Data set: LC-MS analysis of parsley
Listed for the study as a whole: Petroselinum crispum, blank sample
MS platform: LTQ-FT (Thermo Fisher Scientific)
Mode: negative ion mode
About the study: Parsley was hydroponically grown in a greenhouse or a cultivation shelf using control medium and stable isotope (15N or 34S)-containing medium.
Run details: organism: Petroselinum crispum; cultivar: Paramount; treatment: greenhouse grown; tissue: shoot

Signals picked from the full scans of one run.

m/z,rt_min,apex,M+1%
464.1414,38.15,3.5e4,-
962.2557,38.15,3.3e4,-
729.2613,38.15,3.2e4,35
552.5441,38.15,3.2e4,-
447.1437,38.15,3.1e4,21
967.4287,38.15,3.1e4,-
401.1378,38.15,3.0e4,-
736.7232,38.15,2.9e4,-
355.1036,38.15,2.8e4,-
959.6898,38.15,2.6e4,-
442.0370,38.15,2.2e4,-
1219.4664,38.15,2.0e4,46
850.0596,38.15,2.0e4,-
385.1143,38.15,2.0e4,-
381.0681,38.15,1.9e4,-
409.2951,38.15,1.9e4,-
502.3125,38.15,1.8e4,-
539.2348,38.15,1.8e4,-
907.3451,38.19,7.1e4,44
907.3087,38.19,3.8e4,37
883.4171,38.19,3.6e4,43
1157.3577,38.19,2.9e4,64
480.4616,38.19,2.7e4,-
875.3558,38.19,2.7e4,49
839.3182,38.19,2.6e4,-
1381.2827,38.19,2.4e4,-
1105.0396,38.19,2.1e4,-
499.1225,38.19,2.0e4,-
911.3772,38.22,1.0e5,46
1231.3729,38.22,6.5e4,71
1215.3984,38.22,6.0e4,59
985.3567,38.22,3.9e4,55
481.2659,38.22,3.8e4,29
650.0327,38.22,3.6e4,-
613.2357,38.22,3.5e4,30
613.9232,38.22,3.1e4,-
1158.4092,38.22,2.4e4,-
552.5333,38.22,2.2e4,-
1499.4519,38.22,2.0e4,-
763.2488,38.26,7.1e4,31
714.2440,38.26,3.5e4,35
874.3544,38.26,2.3e4,-
623.1638,38.26,2.1e4,-
581.6404,38.26,2.1e4,-
896.2230,38.26,2.0e4,112
919.3092,38.26,1.9e4,50
861.3037,38.29,6.7e4,37
1391.3029,38.29,3.6e4,81
911.3039,38.29,2.1e4,51
818.3287,38.32,5.9e4,65
1050.2561,38.32,5.6e4,-
1233.3522,38.32,4.2e4,62
581.6134,38.32,3.9e4,-
526.2238,38.32,3.5e4,-
695.6481,38.32,3.3e4,-
650.0448,38.32,3.3e4,-
879.3869,38.32,2.5e4,40
480.4665,38.32,2.5e4,-
1043.2223,38.32,2.0e4,76
771.1986,38.35,9.6e4,34
1213.3834,38.35,7.9e4,65
872.3379,38.35,4.4e4,72
799.3606,38.35,3.4e4,44
489.1043,38.35,2.9e4,-
725.1934,38.35,2.7e4,31
736.7150,38.35,2.2e4,-
1031.2883,38.35,1.9e4,50
1135.3728,38.38,7.0e4,55
361.0966,38.38,6.7e4,-
335.1351,38.38,3.9e4,-
559.1673,38.38,3.5e4,32
825.3222,38.38,3.5e4,-
853.3717,38.38,3.3e4,34
465.1619,38.38,3.1e4,-
973.4500,38.38,2.7e4,41
680.2025,38.38,2.4e4,38
887.3765,38.38,2.1e4,43
794.3274,38.38,2.0e4,62
933.3979,38.38,1.8e4,-
923.3771,38.42,5.2e4,44
879.3327,38.42,4.3e4,46
581.6313,38.42,3.3e4,-
1027.4610,38.42,2.0e4,-
775.3602,38.42,1.9e4,37
625.1777,38.45,7.8e4,34
977.3876,38.45,6.2e4,43
949.4496,38.45,3.8e4,54
1051.2942,38.45,2.7e4,52
1027.3882,38.45,2.5e4,43
1003.4616,38.45,2.1e4,52
803.2804,38.45,2.0e4,31
899.3768,38.48,6.8e4,42
951.2777,38.48,4.1e4,41
801.3220,38.48,2.6e4,40
953.4235,38.48,2.6e4,46
925.4503,38.48,2.6e4,42
875.4125,38.48,2.5e4,-
671.1833,38.48,2.4e4,-
949.3757,38.48,2.2e4,33
947.4343,38.48,2.1e4,37
